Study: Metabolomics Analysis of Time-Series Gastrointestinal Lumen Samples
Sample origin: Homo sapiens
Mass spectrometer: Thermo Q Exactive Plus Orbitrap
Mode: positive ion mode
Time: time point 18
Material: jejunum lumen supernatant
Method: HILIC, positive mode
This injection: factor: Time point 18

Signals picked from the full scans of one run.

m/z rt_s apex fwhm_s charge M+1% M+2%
200.1649 71 2.3e6 3 1 11 4
245.2230 71 6.7e5 3 1 14 -
336.2387 71 4.7e5 2 - - -
123.1170 71 3.0e5 5 - - -
198.1771 71 2.1e5 5 - - -
169.1227 71 2.1e5 6 - - -
417.4057 71 2.0e5 2 - - -
74.0966 71 2.2e6 3 - - -
201.1602 71 1.0e6 2 1 10 -
372.3480 71 4.5e5 2 1 22 -
309.2277 71 3.8e5 3 - - -
326.2544 71 2.0e5 2 - - -
231.2070 72 3.1e5 4 - - -
186.1493 72 1.1e6 4 1 15 -
227.1644 72 3.2e5 4 1 11 -
303.1347 72 1.9e5 2 - - -
471.3803 73 7.1e5 2 1 29 -
188.1285 73 5.3e5 2 - - -
242.1755 73 3.9e5 2 - - -
169.1338 73 2.6e5 3 - - -
198.1493 73 2.5e5 3 - - -
187.1448 73 2.1e5 2 - - -
224.1497 73 1.9e5 2 - - -
152.1285 73 6.8e5 3 - - -
214.0327 73 6.2e5 11 - - -
363.2626 73 5.4e5 2 - - -
89.0599 73 5.3e5 3 - - -
196.1185 73 4.0e5 2 - - -
73.0649 73 3.7e5 2 - - -
179.0918 73 3.4e5 2 - - -
117.0912 73 2.7e5 3 - - -
85.3182 73 2.2e5 2 - - -
72.0809 73 2.1e5 4 - - -
216.1960 73 2.0e5 2 - - -
111.0919 74 5.0e5 3 - - -
232.1913 74 2.2e5 2 - - -
217.1914 74 2.1e6 3 1 11 -
109.1014 74 1.7e6 3 1 8 -
102.1282 74 1.1e6 3 - - -
155.1070 74 9.5e5 3 1 7 -
240.1446 74 5.5e5 2 - - -
61.0399 74 5.0e5 18 - - -
94.0651 74 3.2e5 3 - - -
223.1184 74 3.1e5 2 - - -
194.1153 74 3.1e5 2 - - -
179.1283 74 2.3e5 2 - - -
173.1177 74 1.8e5 2 - - -
88.1122 75 8.3e5 3 - - -
74.0966 75 2.3e6 6 - - -
60.0447 75 8.7e5 8 - - -
94.0653 75 1.5e6 2 1 6 -
284.1712 75 2.2e5 2 - - -
244.0280 76 8.3e5 2 - - -
164.0710 76 3.2e5 2 - - -
80.0496 76 8.8e5 3 - - -
158.1179 76 2.0e6 2 1 10 -
203.1760 76 4.7e5 3 - - -
141.0913 76 3.9e5 3 - - -
103.0060 76 3.3e5 2 - - -
237.1705 76 3.0e5 3 - - -
108.0810 76 2.5e5 4 - - -
74.0602 76 2.3e5 3 - - -
368.1172 76 2.3e5 3 - - -
196.0855 76 1.9e5 2 - - -
418.3170 76 1.9e5 2 - - -
299.2337 76 1.8e5 2 - - -
238.2019 77 1.1e6 2 1 9 -
210.1706 77 7.7e5 2 - - -
101.0794 77 5.3e5 2 - - -
117.0912 77 2.9e5 3 - - -
415.3176 77 2.8e5 2 - - -
232.1547 77 2.5e5 2 - - -
215.1260 77 1.8e5 3 - - -
216.1961 78 1.6e6 2 1 10 -
261.2545 78 3.4e5 2 - - -
218.1182 78 2.9e5 3 - - -
77.0388 78 1.5e6 9 - - -
165.1126 78 3.4e5 2 - - -
316.2854 78 2.2e5 2 - - -
361.3431 78 2.2e5 2 - - -
213.2281 78 1.7e5 4 - - -
390.2859 79 2.7e5 2 - - -
345.2280 79 2.2e5 2 - - -
88.1123 80 8.6e5 8 - - -
214.0309 80 5.9e5 4 1 12 -
144.1023 80 4.8e5 3 - - -
209.1388 80 3.4e5 2 - - -
81.0701 80 2.4e5 3 - - -
214.0674 80 2.2e5 3 - - -
219.0355 80 2.0e5 2 - - -
232.0279 80 1.9e5 2 - - -
123.1171 80 1.9e5 3 - - -
272.2227 80 1.6e6 2 1 15 -
96.0445 80 9.2e5 1 - - -
254.2122 80 6.1e5 2 1 16 -
244.1548 80 1.8e5 2 - - -
317.2806 81 5.4e5 2 1 19 -
202.1808 81 2.8e5 2 - - -
214.1505 81 4.1e5 4 - - -
124.0872 81 4.0e5 16 - - -
74.0966 81 2.2e6 1 - - -
77.0388 81 1.7e6 11 - - -
214.0330 81 6.1e5 5 1 11 -
211.1443 81 2.2e5 3 - - -
103.9557 81 1.7e5 3 - - -
258.2072 82 6.8e5 2 1 20 -
362.2545 82 5.0e5 2 - - -
317.1965 82 3.6e5 2 - - -
240.1964 82 3.6e5 2 - - -
334.2231 82 3.3e5 2 - - -
303.2647 82 2.7e5 2 - - -
248.0229 83 1.5e6 2 - - -
265.0496 83 6.1e5 2 - - -
293.0809 83 4.0e5 2 - - -
338.1387 83 3.2e5 2 - - -
168.0658 83 2.8e5 2 - - -
270.0048 83 2.5e5 2 - - -
342.1921 83 2.2e5 2 - - -
110.0603 83 3.1e5 2 - - -
186.1130 83 3.1e5 2 - - -
223.1546 83 2.4e5 3 - - -
380.2239 83 1.7e5 3 - - -
135.1018 84 8.6e5 7 - - -
134.0603 84 5.1e5 2 - - -
188.1648 84 3.1e5 2 - - -
170.1542 84 2.0e5 2 - - -
292.0856 84 4.2e5 2 - - -
184.0372 84 1.8e5 2 - - -
323.1034 85 2.3e5 1 - - -
74.0966 85 2.1e6 3 - - -
266.1733 85 2.0e6 2 1 14 -
287.0704 85 6.3e5 3 - - -
180.1750 85 6.1e5 2 - - -
405.2393 85 4.9e5 2 - - -
208.1703 85 4.8e5 2 - - -
263.9943 85 4.7e5 2 - - -
61.0465 85 4.3e5 2 - - -
528.0751 85 3.6e5 2 - - -
245.1754 85 2.6e5 2 - - -
163.1484 85 2.6e5 2 - - -
61.0475 85 2.5e5 2 - - -
198.1770 85 2.0e5 4 - - -
181.1591 85 1.9e5 2 - - -
227.1645 85 1.7e5 2 - - -
214.1461 86 5.8e5 8 1 13 -
198.0589 86 3.4e5 2 - - -
370.0965 86 2.4e5 2 1 16 -
214.1495 88 4.9e5 4 - - -
252.1578 88 7.3e5 2 - - -
438.3587 88 3.5e5 2 1 37 -
184.1701 88 2.4e5 2 - - -
174.1493 88 2.1e5 2 - - -
124.0872 89 3.8e5 4 - - -
243.1708 89 3.4e5 2 - - -
257.2227 89 2.8e5 2 - - -
122.0989 89 1.8e5 4 - - -
322.1439 90 1.6e6 2 1 15 -
88.1123 90 9.1e5 9 - - -
214.0348 90 5.0e5 7 - - -
277.0860 90 1.8e6 2 1 11 -
254.0099 90 1.1e6 2 - - -
60.0447 90 8.5e5 9 - - -
110.0603 90 5.5e5 2 - - -
170.1543 91 6.4e5 2 - - -
465.3042 91 5.3e5 2 - - -
593.3346 91 4.9e5 2 - - -
214.1441 91 4.4e5 6 - - -
238.1421 91 3.8e5 2 - - -
180.1388 91 2.3e5 2 - - -
186.1131 91 2.1e5 2 - - -
132.1022 91 1.8e5 2 - - -
247.2023 91 2.5e6 1 - - -
453.3696 91 1.5e6 1 - - -
595.3506 91 5.3e5 1 - - -
156.1388 91 3.9e5 1 - - -
195.1136 91 3.7e5 2 - - -
325.2494 91 2.9e5 2 - - -
121.1015 91 1.8e5 2 - - -
194.1179 91 1.7e5 10 - - -
102.1279 92 1.4e6 18 - - -
162.0553 92 6.1e5 2 - - -
160.1336 92 1.1e6 2 - - -
229.1553 92 4.0e5 2 - - -
144.1022 93 1.7e6 2 - - -
153.0914 93 1.5e6 2 - - -
152.1074 93 1.5e6 2 - - -
125.0964 93 1.1e6 2 - - -
107.0858 93 1.1e6 2 - - -
135.0807 93 6.0e5 2 - - -
79.0544 93 4.0e5 2 - - -
126.0916 93 3.5e5 2 - - -
96.0446 93 3.1e5 2 - - -
109.1014 93 2.3e5 2 - - -
550.6294 93 1.9e5 2 - - -
97.1014 93 1.8e5 2 - - -
91.0544 93 1.7e5 4 - - -
102.1279 93 1.6e6 8 - - -
95.0493 93 4.4e5 22 - - -
214.0710 93 2.3e5 20 - - -
74.0966 93 2.1e6 6 - - -
77.0387 93 1.4e6 4 - - -
88.1122 93 1.0e6 6 - - -
397.3071 93 9.2e5 2 1 27 -
214.0321 93 6.0e5 3 - - -
460.3753 93 2.8e5 2 - - -
60.0447 94 1.3e6 5 1 5 -
97.0398 94 3.8e5 2 - - -
74.0966 95 2.1e6 2 - - -
86.0602 95 3.4e5 2 - - -
144.9825 95 1.5e6 17 - - -
214.0354 96 4.3e5 2 - - -
77.0387 96 1.7e6 3 1 8 -
214.1480 96 5.7e5 7 - - -
84.0810 96 2.1e5 31 - - -
198.1771 97 2.2e5 4 - - -
214.0320 98 5.9e5 5 1 12 -
74.0966 98 2.3e6 6 - - -
181.0725 99 9.2e5 2 1 7 -
214.0349 99 5.6e5 4 - - -
72.0809 99 2.3e5 29 - - -
212.1499 99 2.4e6 2 1 9 -
240.1811 99 1.8e6 3 1 10 -
133.0862 99 4.8e5 3 - - -
177.1125 99 3.1e5 2 - - -
135.1018 100 7.1e5 23 - - -
108.0810 100 2.5e5 12 - - -
326.3789 100 1.9e5 2 - - -
79.0214 101 1.2e6 2 - - -
74.0966 102 2.1e6 2 - - -
262.0386 102 7.9e5 4 1 9 -
279.0651 102 4.1e5 4 - - -
352.1545 102 3.1e5 3 - - -
307.0964 102 3.0e5 3 - - -
182.0818 102 2.3e5 4 - - -
284.0204 102 1.7e5 4 - - -
256.1760 102 2.0e6 3 1 10 -
79.0214 102 1.3e6 2 - - -
214.1480 102 5.6e5 9 1 12 -
88.1122 103 9.4e5 6 - - -
60.0447 103 7.6e5 6 - - -
275.9919 103 3.0e5 4 - - -
388.3947 103 2.4e5 2 - - -
284.2073 103 2.1e5 3 - - -
198.1771 103 2.0e5 6 - - -
240.1612 103 1.9e5 3 - - -
322.1438 103 1.6e6 4 1 13 -
249.0545 103 1.5e6 3 1 9 5
277.0860 103 1.0e6 4 1 11 -
89.0599 103 1.0e6 3 - - -
173.0788 103 9.8e5 2 - - -
254.0099 103 9.8e5 3 1 13 -
299.0679 103 6.9e5 4 1 10 -
152.0709 103 6.8e5 3 1 12 -
133.0862 103 5.4e5 3 - - -
74.0966 104 2.2e6 3 - - -
360.3632 104 1.8e6 3 1 30 -
61.0399 104 5.1e5 5 - - -
300.2024 105 1.0e6 3 1 13 -
188.1285 105 9.9e5 4 1 13 -
368.4258 105 4.9e5 2 1 31 -
283.1758 105 2.9e5 2 - - -
125.0712 105 1.7e5 32 - - -
170.1179 105 2.0e6 4 1 8 -
233.1864 105 1.2e6 3 1 12 -
210.1104 105 3.3e5 3 - - -
522.0748 105 3.1e5 3 1 22 -
142.1230 105 2.7e5 4 - - -
118.0865 106 7.4e5 3 - - -
72.0809 106 1.8e5 7 - - -
60.0447 107 8.3e5 8 - - -
77.0388 107 1.6e6 12 1 7 -
123.0555 107 1.1e6 2 - - -
88.1122 107 9.3e5 2 - - -
344.2286 107 6.4e5 3 - - -
214.1445 107 4.8e5 4 - - -
214.1091 107 2.4e5 16 - - -
369.2754 108 2.4e5 3 - - -
304.3006 109 2.4e6 2 1 19 -
213.0987 109 3.2e5 10 - - -
312.3630 109 1.9e5 2 - - -
156.1023 109 1.2e6 3 1 10 -
219.1708 109 8.5e5 6 1 9 -
174.1129 109 8.4e5 6 1 9 -
61.0399 109 5.3e5 5 - - -
388.2550 109 4.4e5 3 - - -
396.1119 109 3.8e5 6 1 18 -
128.1072 109 3.8e5 7 - - -
139.0756 109 3.0e5 6 - - -
239.1493 110 6.7e5 4 - - -
256.1759 110 4.1e5 4 - - -
196.0951 110 2.9e5 7 - - -
198.1771 110 2.0e5 6 - - -
144.9825 111 1.3e6 15 - - -
284.3319 111 4.7e5 2 - - -
262.0385 111 2.6e5 5 - - -
432.2813 111 3.6e5 3 1 22 -
61.0399 111 4.7e5 3 - - -
74.0965 113 2.1e6 1 - - -
156.1023 113 8.2e5 3 - - -
346.3111 113 2.5e5 2 1 34 -
72.0809 113 1.8e5 3 - - -
300.2025 113 1.7e5 4 - - -
88.1122 113 9.5e5 5 - - -
60.0447 113 9.0e5 3 - - -
138.0917 113 2.8e5 67 - - -
135.1018 113 7.1e5 1 - - -
95.0493 113 3.8e5 19 - - -
164.1074 113 1.7e5 2 - - -
476.3076 114 2.8e5 3 1 28 -
61.0399 115 5.7e5 10 - - -
104.0708 115 2.5e5 6 - - -
74.0965 115 2.2e6 2 - - -
206.1392 116 2.6e5 3 - - -
72.0809 116 2.1e5 8 - - -
60.0447 116 8.0e5 2 - - -
142.0041 117 1.9e5 16 - - -
77.0387 117 1.6e6 2 - - -
214.1463 117 5.4e5 9 - - -
124.0872 117 4.2e5 34 - - -
214.0359 117 3.2e5 2 - - -
520.3337 117 2.2e5 3 - - -
92.0371 117 2.8e5 3 - - -
102.1280 118 1.5e6 2 - - -
88.1122 118 9.3e5 5 - - -
74.0966 118 2.1e6 4 - - -
125.1076 118 1.9e5 4 - - -
126.0916 119 2.6e5 3 - - -
121.9665 119 2.3e5 5 - - -
214.0995 119 8.3e5 19 - - -
187.1446 119 1.8e5 3 - - -
103.9557 119 3.0e5 5 - - -
139.0506 119 3.0e5 4 - - -
160.0971 120 2.6e5 3 - - -
186.2221 120 3.8e5 3 - - -
74.0966 121 2.2e6 3 - - -
214.1021 121 1.0e6 111 - - -
214.0325 122 6.1e5 19 1 11 -
258.2797 122 4.5e5 2 1 18 -
242.2848 122 4.0e5 2 1 17 -
214.1488 122 5.2e5 1 - - -
583.2563 122 2.2e5 10 - - -
123.1004 123 7.4e5 2 - - -
74.0966 123 2.1e6 2 - - -
61.0400 123 6.0e5 4 - - -
142.0041 123 1.9e5 6 - - -
77.0387 123 1.5e6 7 1 9 -
227.1759 124 2.1e6 4 1 12 -
60.0447 124 8.1e5 2 - - -
77.0387 125 1.5e6 3 - - -
100.1122 125 2.0e5 28 - - -
74.0966 125 2.1e6 2 - - -
102.1279 125 1.4e6 13 - - -
72.0809 125 1.9e5 10 - - -
74.0966 126 2.1e6 1 - - -
101.0793 126 6.1e5 3 - - -
214.2532 126 1.6e6 2 1 17 -
60.0447 127 9.2e5 7 - - -
135.1019 127 8.6e5 32 - - -
88.1122 127 8.5e5 3 - - -
230.2484 127 1.2e6 2 1 13 -
142.0866 127 2.8e5 4 - - -
74.0965 128 2.0e6 2 - - -
77.0387 128 1.6e6 4 - - -
214.1467 128 5.8e5 9 1 12 -
198.1771 129 2.2e5 5 - - -
74.0965 129 2.1e6 2 - - -
101.0793 129 6.2e5 4 - - -
214.0340 129 5.6e5 1 - - -
74.0966 130 2.1e6 1 - - -
61.0399 130 5.7e5 3 - - -
214.0369 130 2.4e5 1 - - -
214.0304 131 4.6e5 5 - - -
74.0966 131 2.1e6 3 - - -
341.2443 131 2.2e5 4 - - -
214.0319 132 6.2e5 5 1 12 -
214.1505 132 3.9e5 2 - - -
88.1122 132 8.8e5 4 - - -
101.0793 132 5.3e5 2 - - -
102.1280 133 1.4e6 12 - - -
214.1125 133 1.8e5 19 - - -
60.0447 133 8.4e5 3 - - -
214.0710 133 2.6e5 16 - - -
103.9557 134 2.1e5 18 - - -
144.9825 134 1.6e6 12 - - -
60.0447 134 7.8e5 3 - - -
60.0448 135 8.4e5 2 - - -
101.0793 135 6.1e5 3 - - -
153.0662 135 2.2e6 1 - - -
74.0966 135 2.1e6 2 - - -
72.0809 135 1.9e5 3 - - -
144.9825 135 1.5e6 10 - - -
125.0712 136 1.9e5 21 - - -
214.1465 136 6.0e5 7 - - -
124.0872 136 4.0e5 18 - - -
77.0387 137 1.9e6 4 - - -
214.1022 137 1.0e6 57 - - -
142.0041 137 2.1e5 16 - - -
61.0400 137 5.5e5 7 - - -
88.1123 138 8.9e5 6 - - -
383.4004 138 4.6e5 5 1 35 -
